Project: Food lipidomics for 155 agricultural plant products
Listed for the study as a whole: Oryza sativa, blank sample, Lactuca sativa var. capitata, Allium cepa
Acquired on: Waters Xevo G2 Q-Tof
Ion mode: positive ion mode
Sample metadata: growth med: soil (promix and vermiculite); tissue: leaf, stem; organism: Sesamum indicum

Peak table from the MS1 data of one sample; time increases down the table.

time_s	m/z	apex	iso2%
481	892.552	5.8e2	-
481	1027.865	5.1e2	-
481	901.730	1.5e3	-
481	1036.873	1.4e3	-
481	925.806	8.4e2	-
481	952.797	3.6e2	-
481	190.956	3.5e2	-
483	891.560	8.0e2	-
483	832.743	6.7e2	-
483	858.756	8.9e2	-
483	670.635	8.2e2	-
483	169.133	7.9e2	-
483	1130.319	5.9e2	-
483	1038.909	4.6e2	-
483	892.058	3.8e2	-
483	891.518	3.2e2	-
483	167.033	3.0e2	-
484	898.569	1.2e3	-
484	587.581	1.1e3	-
484	1012.843	4.1e2	-
484	1567.466	3.1e2	-
484	631.636	5.2e2	-
484	746.706	3.7e2	-
484	900.783	3.0e2	-
485	658.614	1.4e3	-
485	783.732	1.0e3	-
485	782.742	9.2e2	-
485	809.730	5.5e2	-
485	1128.314	4.4e2	-
485	1008.822	4.4e2	-
485	641.585	4.1e2	-
485	445.367	3.3e2	-
485	880.761	3.0e2	-
485	771.535	3.0e2	-
485	963.816	1.1e3	-
485	873.596	5.9e2	-
485	767.655	4.8e2	-
485	139.123	3.6e2	-
485	897.569	1.5e3	-
485	1222.054	7.2e2	-
